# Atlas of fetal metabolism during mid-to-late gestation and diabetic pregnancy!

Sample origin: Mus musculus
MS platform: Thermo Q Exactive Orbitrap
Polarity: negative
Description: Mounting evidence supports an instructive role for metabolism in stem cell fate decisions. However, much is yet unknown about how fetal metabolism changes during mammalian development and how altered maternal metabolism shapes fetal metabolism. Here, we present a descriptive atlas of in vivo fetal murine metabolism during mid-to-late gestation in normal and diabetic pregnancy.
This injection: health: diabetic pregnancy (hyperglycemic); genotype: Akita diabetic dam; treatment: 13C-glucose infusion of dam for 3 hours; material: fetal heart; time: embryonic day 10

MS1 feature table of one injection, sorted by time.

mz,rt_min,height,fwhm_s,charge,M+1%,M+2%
219.0621,9.01,8.1e4,13,-,-,-
219.9781,9.01,7.4e4,23,-,-,-
140.0166,9.01,7.1e4,20,-,-,-
266.0887,9.01,6.1e4,20,-,-,-
139.9886,9.01,4.3e4,16,-,-,-
179.0095,9.01,3.9e4,17,-,-,-
196.0247,9.01,3.8e4,77,-,-,-
140.0348,9.01,3.0e4,13,-,-,-
341.0395,9.01,2.8e4,40,-,-,-
232.0217,9.01,2.7e4,13,-,-,-
503.1624,9.01,2.5e4,16,-,-,-
259.9711,9.06,2.1e5,10,-,-,-
357.9479,9.06,1.8e5,10,-,-,-
277.0334,9.06,1.7e5,10,-,-,-
242.9913,9.06,1.3e5,10,-,-,-
209.0202,9.06,1.1e5,20,-,-,-
622.0700,9.06,9.8e4,17,-,-,-
182.9298,9.06,5.8e4,80,-,-,-
317.0384,9.06,4.3e4,29,-,-,-
184.9691,9.06,2.4e4,36,-,-,-
206.0208,9.06,1.7e4,36,-,-,-
335.9662,9.12,2.9e5,13,-,-,-
326.9892,9.12,2.4e5,13,-,-,-
182.0091,9.12,2.4e5,39,1,9,-
433.9430,9.12,2.3e5,14,-,-,-
194.9965,9.12,1.8e5,20,-,-,-
138.0188,9.12,1.4e5,30,-,-,-
236.9028,9.12,1.2e5,47,-,-,-
396.0014,9.12,1.2e5,14,-,-,-
555.8655,9.12,8.6e4,14,-,-,-
651.8802,9.12,7.5e4,14,-,-,-
404.0537,9.12,5.5e4,50,-,-,-
553.9030,9.12,5.4e4,14,-,-,-
213.0152,9.12,4.9e4,27,-,-,-
414.0117,9.12,4.8e4,10,-,-,-
210.0156,9.12,4.1e4,27,-,-,-
431.0365,9.12,3.4e4,14,-,-,-
138.9907,9.12,2.9e4,13,-,-,-
302.0651,9.12,2.9e4,20,-,-,-
224.0200,9.12,2.5e4,37,-,-,-
123.9012,9.12,1.6e4,26,-,-,-
531.9199,9.17,3.0e5,14,-,-,-
115.0027,9.17,2.9e5,42,-,-,-
140.9165,9.17,2.2e5,24,-,-,-
322.0450,9.17,2.2e5,17,1,13,-
629.8973,9.17,1.6e5,17,-,-,-
167.0013,9.17,1.6e5,20,-,-,-
432.8569,9.17,1.5e5,34,-,-,-
194.9743,9.17,1.5e5,27,-,-,-
194.9165,9.17,1.3e5,27,-,-,-
136.0230,9.17,1.2e5,10,-,-,-
122.9059,9.17,1.0e5,20,-,-,-
238.8943,9.17,9.6e4,20,-,-,-
96.9730,9.17,7.4e4,27,-,-,-
273.0023,9.17,6.8e4,17,-,-,-
336.8717,9.17,6.6e4,17,-,-,-
292.8680,9.17,6.2e4,20,-,-,-
727.8751,9.17,5.9e4,13,-,-,-
194.9581,9.17,5.6e4,24,-,-,-
420.0221,9.17,4.7e4,17,-,-,-
409.1462,9.17,4.0e4,27,-,-,-
653.8430,9.17,3.9e4,24,-,-,-
335.8798,9.17,3.6e4,30,-,-,-
292.9460,9.17,3.0e4,17,-,-,-
139.0062,9.17,3.0e4,50,-,-,-
110.0238,9.17,1.8e4,33,-,-,-
100.0215,9.17,1.4e4,384,-,-,-
158.9247,9.23,1.9e5,24,-,-,-
220.8837,9.23,1.4e5,20,-,-,-
318.8611,9.23,1.3e5,17,-,-,-
586.8547,9.23,1.2e5,17,-,-,-
182.9556,9.23,1.2e5,113,-,-,-
298.0466,9.23,1.0e5,27,-,-,-
496.8636,9.23,8.9e4,17,-,-,-
392.9052,9.23,8.4e4,20,-,-,-
396.0233,9.23,7.0e4,24,-,-,-
398.8866,9.23,6.9e4,17,-,-,-
178.9396,9.23,6.3e4,24,-,-,-
296.0086,9.23,6.2e4,40,-,-,-
300.8507,9.23,4.3e4,13,-,-,-
787.9326,9.23,4.1e4,13,-,-,-
398.8273,9.23,4.1e4,13,-,-,-
182.9476,9.23,3.8e4,71,-,-,-
652.7566,9.23,3.5e4,17,-,-,-
73.2310,9.23,3.2e4,17,-,-,-
137.9397,9.23,3.1e4,37,-,-,-
184.9896,9.23,3.0e4,30,-,-,-
711.9360,9.23,2.8e4,20,-,-,-
78.9656,9.23,2.7e4,27,-,-,-
202.8730,9.23,2.4e4,13,-,-,-
143.0117,9.23,1.7e4,27,-,-,-
96.9936,9.29,2.4e5,24,-,-,-
494.0007,9.29,1.9e5,20,-,-,-
608.8383,9.29,1.6e5,24,-,-,-
591.9775,9.29,1.6e5,20,-,-,-
133.0318,9.29,1.2e5,17,-,-,-
133.0076,9.29,1.2e5,10,-,-,-
195.0176,9.29,1.2e5,24,-,-,-
132.9979,9.29,1.1e5,13,-,-,-
363.0201,9.29,1.1e5,27,-,-,-
